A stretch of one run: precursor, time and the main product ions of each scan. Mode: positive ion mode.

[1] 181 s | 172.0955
110.973 <9999>
126.991 <9999>
87.056 <9600>
130.162 <8027>
112.075 <7366>
81.069 <6839>
112.956 <6839>

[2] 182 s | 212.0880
130.089 <9999>
212.088 <4802>
176.929 <4519>
189.072 <3955>
136.929 <3672>
149.061 <3615>
133.093 <3051>
195.128 <3051>
195.084 <2993>
175.038 <2824>
176.036 <2768>
158.020 <2541>
107.087 <2429>
131.898 <1864>
134.012 <1074>

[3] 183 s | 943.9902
943.991 <9999>
831.194 <2431>
655.056 <1701>
749.639 <1642>
347.145 <1611>
840.706 <1611>
267.153 <1581>
798.099 <1581>
941.958 <1581>
677.961 <1459>
793.265 <1459>
940.988 <1459>
212.090 <1428>
717.231 <1398>
925.103 <1367>
305.054 <1307>
754.131 <1307>
467.209 <1277>
547.211 <1277>
862.232 <1277>
523.132 <1246>
345.022 <1216>
837.965 <1216>
851.740 <1216>
863.167 <1216>
425.058 <1155>
796.393 <1155>
725.003 <1125>
846.295 <1094>
941.287 <1094>
271.043 <1064>
855.033 <1064>
881.220 <1064>
888.303 <1064>
941.482 <1064>
533.918 <1033>

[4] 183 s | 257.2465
257.249 <9999>
211.966 <3691>
177.159 <3537>
106.976 <3383>
197.081 <3076>
121.104 <3025>
235.151 <3025>
109.098 <2973>
199.116 <2973>
186.066 <2922>
217.964 <2871>
133.088 <2820>
237.155 <2820>
145.044 <2768>
223.092 <2614>
238.044 <2563>
96.052 <2256>
185.124 <2153>
113.068 <2102>
144.984 <1743>
249.958 <1025>
159.134 <923>

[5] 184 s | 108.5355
98.512 <9999>
81.035 <4047>
97.513 <3889>
98.211 <2461>

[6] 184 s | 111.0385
100.032 <9999>
97.030 <9062>
88.021 <8798>
87.006 <8529>
99.010 <6930>

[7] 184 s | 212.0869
130.086 <9999>
169.942 <4333>
154.005 <2810>
192.080 <2571>
85.064 <2428>
212.086 <2237>
131.091 <2095>
149.060 <2095>
136.114 <1571>
195.119 <1047>

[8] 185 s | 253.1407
253.138 <9999>
87.052 <3986>
172.098 <3742>
151.098 <3681>
207.094 <3435>
237.216 <3191>
193.961 <2639>
173.097 <2453>
195.095 <2208>
198.931 <2025>
222.896 <1472>
235.197 <552>
154.850 <368>

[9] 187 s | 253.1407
253.140 <9999>
211.012 <3916>
172.098 <3686>
194.077 <2903>
207.091 <2673>
87.040 <2580>
157.114 <2534>
173.095 <2489>
197.116 <2258>
209.122 <2074>
195.132 <1889>
224.102 <1889>
205.031 <1843>
237.225 <1752>
213.012 <1612>
212.099 <1428>
235.087 <1383>
232.276 <1290>
232.846 <1152>
174.090 <691>

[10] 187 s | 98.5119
88.023 <9999>
79.017 <5790>
96.025 <3332>
81.936 <2807>

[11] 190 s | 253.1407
253.144 <9999>
172.095 <6938>
124.077 <4924>
143.068 <4553>
87.045 <4477>
85.097 <4030>
175.033 <4030>
177.088 <3657>
247.093 <3657>
207.094 <3283>
179.107 <3208>
211.012 <3059>
189.149 <2986>
176.990 <2910>
183.131 <2685>
117.959 <2462>
228.985 <2387>
164.011 <2313>
172.118 <1119>
131.000 <895>

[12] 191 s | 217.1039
217.102 <9999>
116.004 <4389>
171.006 <4206>
174.064 <3779>
134.014 <3659>
194.986 <3476>
175.023 <3293>
212.067 <3293>
101.056 <3232>
194.950 <2805>
163.037 <2683>

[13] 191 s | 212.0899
140.107 <9999>
151.147 <9629>
169.989 <9442>
175.033 <9073>
94.069 <8890>
195.117 <8333>
130.087 <8146>
194.948 <7407>
167.106 <7225>
193.087 <6480>
162.941 <2962>

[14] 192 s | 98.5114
98.512 <9999>
89.508 <3393>

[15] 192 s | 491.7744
173.077 <9999>
212.142 <6235>
305.157 <5283>
373.186 <4775>
218.096 <4494>
239.151 <4494>
261.043 <4213>
467.751 <3877>
412.736 <3820>
261.155 <3764>
465.235 <3764>
445.208 <3708>
456.741 <3708>
317.159 <3652>
151.093 <3596>
251.119 <3596>
349.185 <3540>
456.253 <3540>
195.123 <3427>
339.176 <3371>
436.238 <3371>
125.062 <3315>
251.068 <3315>
347.167 <3259>
339.675 <3203>
490.212 <3203>
217.105 <3147>
388.260 <3147>
401.115 <3147>
217.125 <3091>
191.032 <3034>
211.095 <3034>
393.215 <3034>
81.030 <2978>
345.213 <2978>
361.177 <2978>

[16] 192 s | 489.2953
109.027 <9999>
177.112 <8959>
305.158 <8481>
133.088 <8241>
285.128 <7919>
347.180 <7841>
195.122 <7680>
243.119 <7680>
391.197 <7118>
465.272 <6640>
289.190 <6078>
339.167 <5917>
315.171 <5678>
371.232 <5600>
286.156 <5439>
227.103 <5122>
464.759 <5039>
212.151 <4960>
155.065 <4880>
479.240 <4880>
104.997 <4641>
256.181 <4641>
361.181 <4641>
432.275 <4560>
453.126 <4560>
227.181 <4480>
393.209 <4399>
456.163 <4399>
467.747 <4399>
243.141 <4318>
278.122 <4318>
456.253 <4318>
457.206 <4318>
467.245 <4318>
199.091 <4240>
239.145 <4240>

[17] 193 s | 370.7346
133.088 <9999>
102.069 <5820>
211.168 <5751>
199.122 <5068>
217.111 <5068>
265.158 <4726>
193.157 <4589>
124.077 <4245>
179.176 <4245>
109.063 <4108>
211.098 <3972>
355.158 <3972>
362.736 <3903>
109.111 <3835>
362.226 <3835>
257.079 <3767>
89.061 <3630>
121.099 <3630>
300.137 <3630>
140.068 <3562>
163.048 <3493>
347.012 <3493>
257.143 <3425>
210.161 <3357>
107.089 <3288>
123.116 <3220>
181.076 <3220>
182.094 <3220>
272.932 <3220>
135.116 <3152>
232.125 <3152>
269.057 <3152>
309.195 <3152>
147.079 <3081>
165.095 <3081>
166.090 <2944>

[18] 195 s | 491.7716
99.042 <9999>
347.171 <7704>
305.156 <7338>
110.891 <7157>
177.109 <6699>
309.050 <6054>
453.776 <6054>
121.053 <5869>
173.080 <5869>
407.206 <5869>
109.027 <5781>
241.112 <5781>
153.054 <5688>
195.132 <5688>
261.124 <5595>
467.257 <5414>
350.193 <5322>
418.231 <5322>
453.222 <5322>
205.114 <5229>
284.145 <5229>
459.290 <5229>
134.092 <5136>
391.198 <5136>
217.104 <5043>
284.175 <5043>
327.191 <5043>
467.777 <5043>
432.866 <4863>
133.089 <4770>
481.270 <4770>
239.152 <4677>
406.043 <4677>
466.844 <4677>
137.829 <4587>
341.931 <4587>

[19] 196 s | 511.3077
393.217 <9999>
261.130 <8817>
480.254 <8817>
217.101 <8710>
417.000 <8280>
303.169 <7743>
125.053 <7636>
168.130 <6987>
347.156 <6987>
89.058 <6879>
358.037 <6879>
413.173 <6772>
422.200 <6772>
465.269 <6772>
239.143 <6664>
328.220 <6664>
330.168 <6450>
498.486 <6450>
195.125 <6342>
133.084 <5912>
177.114 <5912>
229.919 <5805>
405.206 <5805>
153.050 <5698>
265.160 <5698>
296.152 <5698>
153.069 <5590>
187.120 <5590>
335.001 <5590>
435.231 <5590>
489.249 <5590>
303.137 <5483>
241.105 <5375>
265.139 <5375>
307.148 <5375>
372.244 <5375>

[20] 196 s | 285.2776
285.282 <9999>
267.124 <6718>
83.083 <5468>
184.081 <5000>
269.142 <4921>
222.178 <4687>
273.109 <4609>
246.060 <4453>
272.173 <4296>
263.068 <4140>
209.119 <3828>
186.134 <3750>
191.007 <3672>
114.936 <3593>
140.069 <3593>
193.081 <3593>
244.187 <3593>
270.134 <3593>
231.093 <3515>
112.081 <3437>
253.164 <3437>
268.148 <3437>
267.150 <3281>
147.943 <3203>
249.113 <3125>
250.150 <2968>
261.037 <2890>
251.109 <2578>
225.109 <2500>
241.004 <2500>
249.144 <2500>
260.970 <2344>
265.288 <1484>
142.007 <1172>

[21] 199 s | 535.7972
349.186 <9999>
437.235 <9032>
217.106 <8388>
393.222 <7983>
339.165 <7904>
261.127 <7094>
305.152 <6855>
391.189 <6611>
481.270 <6450>
405.202 <6288>
479.244 <6210>
339.685 <6127>
364.066 <5727>
371.229 <5727>
332.074 <5566>
317.153 <5483>
423.193 <5405>
458.979 <5405>
329.150 <5244>
117.056 <5161>
207.031 <5000>
508.807 <5000>
516.199 <4838>
230.124 <4758>
280.095 <4758>
350.193 <4758>
388.250 <4758>
511.765 <4758>
239.148 <4677>
347.164 <4677>
133.088 <4516>
435.220 <4516>
178.116 <4436>
206.103 <4436>
212.145 <4436>
105.034 <4355>

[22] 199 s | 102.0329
79.017 <9999>
91.027 <6030>
84.958 <4538>
97.029 <4326>

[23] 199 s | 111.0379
99.012 <9999>
87.004 <7172>
97.027 <5605>
90.105 <3132>
96.013 <2981>
88.019 <2727>
100.038 <1161>

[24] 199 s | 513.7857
393.203 <9999>
327.196 <8778>
305.157 <8202>
261.130 <5971>
371.230 <5756>
195.121 <5468>
486.079 <5468>
439.247 <4748>
177.116 <4675>
501.220 <4604>
165.092 <4531>
437.228 <4531>
453.078 <4531>
169.057 <4245>
133.082 <4172>
311.115 <4172>
323.137 <4172>
511.014 <4172>
360.932 <4101>
415.248 <4101>
284.179 <4028>
317.848 <4028>
343.661 <4028>
153.053 <3957>
281.090 <3957>
378.866 <3957>
350.178 <3884>
349.180 <3813>
89.061 <3740>
236.115 <3669>
285.064 <3669>
339.674 <3669>
380.718 <3669>
467.222 <3669>
217.102 <3596>
358.206 <3525>

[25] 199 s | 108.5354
78.057 <9999>
91.122 <9867>
87.000 <9740>

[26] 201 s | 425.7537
199.125 <9999>
417.228 <8393>
222.137 <7519>
221.140 <6493>
283.181 <6205>
177.116 <5620>
87.048 <4963>
155.103 <4963>
373.226 <4963>
101.058 <4670>
414.766 <4670>
424.241 <4379>
389.223 <4233>
354.091 <4087>
423.244 <4013>
417.747 <3869>
237.900 <3796>
298.126 <3723>
166.090 <3576>
212.090 <3576>
283.207 <3576>
133.086 <3503>
156.945 <3503>
424.182 <3503>
123.047 <3357>
424.213 <3283>
132.081 <3213>
165.085 <3213>
202.053 <3213>
210.117 <3213>
326.153 <3213>
388.276 <3213>
242.079 <3139>
287.179 <3139>
183.069 <2993>
373.019 <2993>

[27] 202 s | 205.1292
205.129 <9999>
178.118 <4758>
188.029 <2500>
106.063 <2298>
148.100 <2298>
186.930 <2298>
102.948 <1976>
130.087 <1936>
185.977 <1936>
179.120 <1896>
168.925 <1814>
123.114 <1774>
144.099 <1733>
144.989 <1572>
129.089 <1532>
186.034 <1451>
161.132 <1411>

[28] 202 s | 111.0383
97.029 <9999>
88.021 <9931>
99.012 <9154>
96.005 <4296>
106.032 <4296>
89.057 <3520>
111.040 <3381>
101.932 <986>
90.905 <845>

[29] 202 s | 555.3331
479.252 <9999>
327.198 <8261>
437.241 <7153>
153.051 <6874>
133.085 <5624>
393.206 <5488>
261.131 <5278>
281.164 <5278>
303.146 <5136>
433.172 <4931>
524.273 <4931>
349.182 <4860>
89.059 <4653>
134.092 <4582>
197.082 <4582>
125.056 <4514>
295.102 <4514>
388.264 <4514>
196.126 <4443>
417.215 <4375>
374.190 <4235>
431.205 <4235>
441.173 <4235>
305.666 <4167>
181.049 <4096>
336.691 <4096>
545.826 <4096>
373.180 <4028>
212.154 <3957>
239.149 <3889>
533.799 <3889>
241.099 <3818>
511.157 <3818>
300.195 <3750>
534.322 <3750>
402.749 <3681>

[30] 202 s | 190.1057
130.086 <9999>
141.981 <4724>
146.049 <4233>
125.098 <4111>
150.939 <3925>
87.043 <3864>
133.067 <3803>
185.078 <3557>
143.106 <3252>
129.051 <3191>
160.973 <3191>
149.004 <2944>
172.980 <2944>
178.055 <2700>
145.015 <2639>
146.169 <2514>
149.072 <2453>
105.967 <1778>
87.870 <1595>
173.116 <1227>

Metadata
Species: Homo sapiens
Mass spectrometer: maXis
Study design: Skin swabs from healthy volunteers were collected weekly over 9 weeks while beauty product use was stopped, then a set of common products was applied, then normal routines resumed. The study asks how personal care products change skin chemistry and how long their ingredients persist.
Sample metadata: method: C18 positive ESI, maXis Q-TOF; time: week 0; treatment: personal products before study; material: skin swab, Arm; clinical group: healthy
Study: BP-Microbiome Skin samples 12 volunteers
